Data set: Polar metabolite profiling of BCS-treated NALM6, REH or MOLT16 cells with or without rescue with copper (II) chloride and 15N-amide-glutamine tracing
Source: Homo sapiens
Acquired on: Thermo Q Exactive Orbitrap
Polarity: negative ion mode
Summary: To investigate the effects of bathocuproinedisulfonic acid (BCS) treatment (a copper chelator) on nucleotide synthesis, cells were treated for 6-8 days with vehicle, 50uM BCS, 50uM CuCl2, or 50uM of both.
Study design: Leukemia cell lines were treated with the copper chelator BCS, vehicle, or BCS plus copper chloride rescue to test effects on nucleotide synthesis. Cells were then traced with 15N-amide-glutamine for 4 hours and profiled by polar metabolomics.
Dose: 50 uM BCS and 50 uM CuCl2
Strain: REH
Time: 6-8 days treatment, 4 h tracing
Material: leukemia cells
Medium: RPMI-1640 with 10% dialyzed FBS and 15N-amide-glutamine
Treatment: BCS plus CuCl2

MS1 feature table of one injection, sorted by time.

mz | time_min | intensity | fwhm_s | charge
310.978 | 6.08 | 6.8e5 | 8 | -
176.985 | 6.08 | 6.5e5 | 15 | -
233.987 | 6.08 | 3.5e5 | 7 | -
261.227 | 6.10 | 3.9e5 | 6 | -
122.026 | 6.11 | 6.7e5 | 7 | -
395.015 | 6.13 | 1.2e6 | 36 | -
259.970 | 6.13 | 1.1e6 | 12 | -
197.482 | 6.13 | 9.8e5 | 7 | -
199.992 | 6.13 | 9.6e5 | 7 | -
258.008 | 6.13 | 9.2e5 | 10 | -
257.952 | 6.13 | 8.0e5 | 4 | -
394.908 | 6.15 | 7.4e5 | 9 | -
395.047 | 6.15 | 7.0e5 | 15 | -
395.030 | 6.16 | 6.7e5 | 6 | -
88.107 | 6.16 | 6.4e5 | 20 | -
228.008 | 6.16 | 6.0e5 | 9 | -
395.947 | 6.18 | 9.4e5 | 7 | -
396.176 | 6.18 | 5.1e5 | 10 | -
258.004 | 6.18 | 1.2e6 | 10 | -
182.996 | 6.18 | 9.7e5 | 16 | -
795.936 | 6.18 | 8.1e5 | 6 | -
123.017 | 6.18 | 6.3e5 | 10 | -
241.975 | 6.18 | 6.2e5 | 6 | -
814.919 | 6.18 | 5.5e5 | 7 | -
258.024 | 6.18 | 4.6e5 | 15 | -
390.038 | 6.21 | 2.0e6 | 23 | -
71.014 | 6.21 | 1.4e6 | 25 | -
152.986 | 6.21 | 1.1e6 | 9 | -
394.885 | 6.21 | 8.9e5 | 7 | -
138.970 | 6.21 | 5.5e5 | 12 | -
286.972 | 6.21 | 4.9e5 | 9 | -
288.918 | 6.21 | 4.6e5 | 29 | -
258.977 | 6.23 | 1.7e6 | 7 | -
306.967 | 6.23 | 1.6e6 | 6 | -
408.047 | 6.23 | 1.1e6 | 4 | -
182.011 | 6.23 | 9.5e5 | 6 | -
364.053 | 6.23 | 7.6e5 | 8 | -
373.022 | 6.23 | 6.5e5 | 21 | -
333.042 | 6.23 | 4.3e5 | 4 | -
165.998 | 6.23 | 3.9e5 | 6 | -
138.944 | 6.23 | 3.8e5 | 6 | -
94.996 | 6.25 | 1.2e6 | 10 | -
395.995 | 6.25 | 1.1e6 | 15 | -
261.974 | 6.25 | 9.8e5 | 4 | -
139.987 | 6.25 | 7.7e5 | 35 | -
228.952 | 6.25 | 7.6e5 | 6 | -
243.991 | 6.25 | 7.5e5 | 5 | -
394.877 | 6.25 | 7.2e5 | 22 | -
261.990 | 6.25 | 5.7e5 | 12 | -
626.954 | 6.25 | 2.8e5 | 7 | -
396.175 | 6.27 | 3.9e5 | 4 | -
175.026 | 6.28 | 1.4e6 | 25 | -
87.009 | 6.28 | 1.0e6 | 31 | -
813.923 | 6.28 | 9.0e5 | 12 | -
230.009 | 6.28 | 8.2e5 | 8 | -
137.106 | 6.28 | 7.3e5 | 10 | -
153.990 | 6.28 | 7.2e5 | 13 | -
588.990 | 6.28 | 6.1e5 | 9 | -
215.988 | 6.28 | 5.5e5 | 7 | -
415.010 | 6.28 | 4.3e5 | 7 | -
608.976 | 6.28 | 3.0e5 | 4 | -
428.933 | 6.30 | 2.0e6 | 21 | -
347.026 | 6.30 | 1.9e6 | 17 | -
395.169 | 6.30 | 1.9e6 | 15 | -
101.025 | 6.30 | 1.2e6 | 29 | -
392.037 | 6.30 | 1.0e6 | 22 | -
584.977 | 6.30 | 6.9e5 | 13 | -
200.014 | 6.30 | 6.5e5 | 13 | -
283.264 | 6.30 | 5.0e5 | 30 | -
259.964 | 6.30 | 4.8e5 | 7 | -
307.004 | 6.32 | 9.7e5 | 10 | -
555.021 | 6.32 | 6.5e5 | 24 | -
83.014 | 6.33 | 1.7e6 | 25 | -
822.911 | 6.33 | 9.6e5 | 12 | -
365.037 | 6.33 | 8.7e5 | 10 | -
154.059 | 6.33 | 7.7e5 | 16 | -
135.032 | 6.33 | 6.9e5 | 22 | -
182.996 | 6.33 | 5.2e5 | 10 | -
115.005 | 6.33 | 5.2e5 | 13 | -
117.021 | 6.33 | 5.2e5 | 7 | -
338.958 | 6.35 | 8.4e5 | 17 | -
233.977 | 6.35 | 4.0e5 | 6 | -
372.958 | 6.35 | 3.9e5 | 4 | -
87.997 | 6.38 | 1.3e6 | 6 | -
174.014 | 6.38 | 8.9e5 | 10 | -
152.986 | 6.38 | 8.6e5 | 7 | -
383.047 | 6.38 | 7.7e5 | 16 | -
228.952 | 6.38 | 7.1e5 | 7 | -
289.038 | 6.38 | 6.8e5 | 4 | -
206.991 | 6.38 | 5.7e5 | 10 | -
235.978 | 6.38 | 4.9e5 | 10 | -
395.054 | 6.38 | 4.3e5 | 6 | -
395.941 | 6.39 | 1.1e6 | 35 | -
394.916 | 6.39 | 8.3e5 | 9 | -
436.046 | 6.39 | 8.0e5 | 30 | -
292.965 | 6.39 | 6.8e5 | 30 | -
261.974 | 6.39 | 4.8e5 | 9 | -
394.764 | 6.40 | 1.7e6 | 15 | -
130.024 | 6.40 | 1.4e6 | 23 | -
394.923 | 6.40 | 1.4e6 | 32 | -
88.107 | 6.40 | 6.4e5 | 13 | -
184.024 | 6.40 | 5.1e5 | 7 | -
246.986 | 6.40 | 3.8e5 | 7 | -
226.009 | 6.42 | 1.0e6 | 13 | -
625.950 | 6.42 | 8.1e5 | 20 | -
257.960 | 6.42 | 7.2e5 | 7 | -
174.003 | 6.42 | 7.2e5 | 13 | -
395.757 | 6.42 | 4.3e5 | 13 | -
257.952 | 6.42 | 4.0e5 | 3 | -
98.994 | 6.42 | 3.1e5 | 13 | -
587.996 | 6.45 | 1.0e6 | 48 | -
350.987 | 6.45 | 4.6e5 | 6 | -
305.979 | 6.45 | 3.1e5 | 6 | -
174.014 | 6.47 | 6.7e5 | 7 | -
372.958 | 6.47 | 6.1e5 | 13 | -
154.997 | 6.47 | 5.9e5 | 10 | -
127.005 | 6.47 | 5.4e5 | 15 | -
270.043 | 6.47 | 5.3e5 | 22 | -
273.006 | 6.47 | 4.9e5 | 5 | -
293.176 | 6.47 | 4.2e5 | 7 | -
78.906 | 6.47 | 3.7e5 | 12 | -
259.999 | 6.47 | 3.1e5 | 4 | -
212.076 | 6.50 | 1.0e6 | 31 | -
198.003 | 6.50 | 5.8e5 | 10 | -
399.960 | 6.50 | 4.1e5 | 7 | -
108.004 | 6.50 | 4.0e5 | 6 | -
188.985 | 6.50 | 3.7e5 | 7 | -
102.020 | 6.52 | 1.2e6 | 17 | -
130.089 | 6.52 | 9.3e5 | 7 | -
258.004 | 6.52 | 8.4e5 | 17 | -
588.991 | 6.52 | 6.6e5 | 10 | -
243.991 | 6.52 | 4.8e5 | 13 | -
395.054 | 6.52 | 4.2e5 | 5 | -
242.177 | 6.52 | 3.7e5 | 4 | -
395.995 | 6.54 | 1.1e6 | 27 | -
795.937 | 6.54 | 9.8e5 | 32 | -
395.023 | 6.54 | 7.7e5 | 9 | -
153.990 | 6.54 | 7.3e5 | 9 | -
307.001 | 6.54 | 6.8e5 | 4 | -
294.994 | 6.54 | 4.9e5 | 28 | -
333.043 | 6.54 | 4.2e5 | 12 | -
605.004 | 6.54 | 3.0e5 | 4 | -
306.846 | 6.56 | 4.2e5 | 7 | -
182.011 | 6.57 | 7.3e5 | 26 | -
94.996 | 6.57 | 7.3e5 | 15 | -
257.960 | 6.57 | 5.9e5 | 7 | -
289.038 | 6.57 | 4.4e5 | 6 | -
395.763 | 6.57 | 3.6e5 | 12 | -
336.020 | 6.57 | 2.6e5 | 10 | -
205.975 | 6.59 | 6.0e5 | 10 | -
200.998 | 6.59 | 4.2e5 | 9 | -
379.979 | 6.59 | 3.6e5 | 9 | -
152.986 | 6.62 | 1.1e6 | 20 | -
197.482 | 6.62 | 9.0e5 | 12 | -
395.171 | 6.64 | 2.2e6 | 16 | 1
416.948 | 6.64 | 1.8e6 | 54 | -
154.998 | 6.64 | 7.9e5 | 12 | -
108.004 | 6.64 | 5.1e5 | 7 | -
184.024 | 6.64 | 4.7e5 | 7 | -
243.985 | 6.64 | 4.4e5 | 12 | -
78.906 | 6.64 | 3.2e5 | 7 | -
98.994 | 6.64 | 3.1e5 | 6 | -
395.031 | 6.66 | 5.1e5 | 10 | -
291.975 | 6.67 | 6.9e5 | 7 | -
88.107 | 6.67 | 5.8e5 | 12 | -
175.487 | 6.67 | 5.7e5 | 9 | -
214.996 | 6.67 | 4.8e5 | 6 | -
395.947 | 6.69 | 9.4e5 | 38 | -
307.004 | 6.69 | 1.2e6 | 20 | -
258.091 | 6.69 | 1.2e6 | 12 | -
306.967 | 6.69 | 1.2e6 | 16 | -
108.005 | 6.69 | 6.4e5 | 13 | -
229.993 | 6.69 | 6.0e5 | 10 | -
121.031 | 6.69 | 4.7e5 | 16 | -
228.008 | 6.69 | 4.4e5 | 12 | -
244.008 | 6.69 | 4.4e5 | 4 | -
262.983 | 6.69 | 4.1e5 | 12 | -
243.990 | 6.69 | 3.4e5 | 16 | -
87.997 | 6.71 | 1.6e6 | 26 | -
394.916 | 6.71 | 1.1e6 | 10 | -
234.986 | 6.71 | 6.6e5 | 4 | -
234.970 | 6.71 | 6.5e5 | 6 | -
188.985 | 6.71 | 5.3e5 | 9 | -
260.970 | 6.71 | 4.9e5 | 3 | -
309.993 | 6.71 | 4.4e5 | 6 | -
294.994 | 6.71 | 4.4e5 | 12 | -
306.842 | 6.71 | 4.1e5 | 14 | -
76.748 | 6.71 | 3.9e5 | 12 | -
257.871 | 6.73 | 1.3e6 | 13 | -
154.986 | 6.74 | 2.1e6 | 25 | -
395.181 | 6.74 | 1.3e6 | 7 | -
307.004 | 6.74 | 1.0e6 | 9 | -
94.996 | 6.74 | 8.2e5 | 7 | -
214.988 | 6.74 | 8.2e5 | 13 | -
258.095 | 6.74 | 8.0e5 | 6 | -
88.107 | 6.74 | 6.7e5 | 9 | -
395.053 | 6.74 | 5.3e5 | 12 | -
124.988 | 6.74 | 5.0e5 | 10 | -
134.009 | 6.74 | 4.0e5 | 7 | -
395.038 | 6.74 | 3.9e5 | 13 | -
